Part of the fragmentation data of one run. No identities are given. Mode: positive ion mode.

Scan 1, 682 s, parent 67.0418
65.0387:100 53.0025:43 51.1016:26 53.0489:20 60.1603:20

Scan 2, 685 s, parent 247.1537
215.0462:100 224.0524:83 147.1168:64 131.0858:55 219.1001:53 92.0788:53 63.9204:42 198.1433:41 217.1210:40

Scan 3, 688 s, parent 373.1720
355.1173:100 313.1068:47 373.1721:15 281.0811:5 271.0958:3

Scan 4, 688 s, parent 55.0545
55.0546:100 53.0389:35 53.0025:18 51.0234:2

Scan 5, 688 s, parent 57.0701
53.0025:100

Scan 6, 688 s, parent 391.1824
391.1830:100 206.0422:16 234.0732:11 221.0658:11 149.0232:4 355.1158:2 126.0912:2 222.0741:1 313.1035:1 238.1062:1 370.1534:1 359.1546:1 373.1674:1 71.9468:1 326.9937:1 71.0856:1

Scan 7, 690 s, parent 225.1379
225.1385:100 165.0741:10 164.0706:3 179.0898:3 207.0850:1 181.1341:1 100.1119:1 130.8749:1

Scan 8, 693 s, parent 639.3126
514.2289:100 639.3124:56 389.1446:53 470.2388:23 345.1552:21 595.3251:5 224.0658:4 212.0658:3 464.2130:2 71.0342:2

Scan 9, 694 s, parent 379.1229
379.1240:100 347.0974:78 303.1077:26 321.1169:7 311.0853:5 333.0900:5 281.2277:3 92.0800:2 126.0911:2 236.0926:2 121.1009:2 149.0957:2

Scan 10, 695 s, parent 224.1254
224.1248:100 164.0704:87 178.0861:21 200.9719:11 199.0449:9 206.0808:9 124.0751:8

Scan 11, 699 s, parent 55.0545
55.0546:100 53.0389:34 53.0026:19 51.0233:1

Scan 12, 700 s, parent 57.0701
53.0027:100

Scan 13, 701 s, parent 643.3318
291.1700:100 273.1594:33 166.0861:12 275.1406:8 148.0760:6 154.0865:4 317.1487:4 231.1488:4 291.2035:3 309.1799:2 184.0971:2 429.1933:2

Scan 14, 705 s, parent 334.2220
298.2245:100 316.2349:54 280.2140:26 317.1787:19 221.1534:13 254.1971:11 316.1371:11 229.1247:11 257.1747:9 232.0999:8 244.1757:7 101.8498:6

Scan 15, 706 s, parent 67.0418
65.0388:100 53.0024:94 59.2315:44 59.7660:42

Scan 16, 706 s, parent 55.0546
55.0546:100 53.0390:39 53.0026:17 51.0233:2

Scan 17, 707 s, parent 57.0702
53.0025:100

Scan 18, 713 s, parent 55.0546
55.0546:100 53.0389:36 53.0025:19 51.0233:2

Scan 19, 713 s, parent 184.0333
170.0229:100 179.0280:33 161.0173:21 71.9519:12 86.0962:6 152.0123:6 56.9651:5 134.0011:4 156.8671:4 169.0009:3 78.0972:3 86.0911:3 114.8888:3 89.8829:3 61.9016:3 53.9629:2

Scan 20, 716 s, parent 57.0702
53.0026:100

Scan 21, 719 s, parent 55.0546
55.0546:100 53.0389:38 53.0026:17 51.0233:2

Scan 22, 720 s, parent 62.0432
62.0433:100 51.6405:3 59.5212:3

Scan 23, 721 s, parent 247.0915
247.0916:100 229.0832:3 229.1220:3 173.0963:3 201.1634:3 229.1584:2 94.9353:2 201.1288:2 219.1006:2 74.9235:2

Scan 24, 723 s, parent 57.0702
53.0025:100

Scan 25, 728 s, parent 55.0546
55.0545:100 53.0389:41 53.0026:18 51.0233:2

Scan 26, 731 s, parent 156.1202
105.0730:100 133.1042:38 77.0418:13 138.0915:7 93.0364:7 131.9740:7 72.9372:6 113.9642:6 114.9646:6 110.0594:5 92.0808:5 95.0855:4 90.9475:4

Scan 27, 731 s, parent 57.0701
53.0025:100

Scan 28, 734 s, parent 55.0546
55.0545:100 53.0389:36 53.0026:17 51.0233:1

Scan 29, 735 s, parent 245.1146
245.1154:100 86.0964:14 199.1481:8 131.0856:7 227.1417:6 197.9902:5 66.9125:4

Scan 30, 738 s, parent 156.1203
105.0731:100 133.1044:38 77.0418:9 142.0465:9 56.9652:6 114.9641:5 113.9634:5 69.0700:5 138.0913:4 132.9785:4 93.0364:3 110.0602:3

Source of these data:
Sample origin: Homo sapiens
Treatment: omnivore diet
Material: stool
Extract: lyophilized
Method: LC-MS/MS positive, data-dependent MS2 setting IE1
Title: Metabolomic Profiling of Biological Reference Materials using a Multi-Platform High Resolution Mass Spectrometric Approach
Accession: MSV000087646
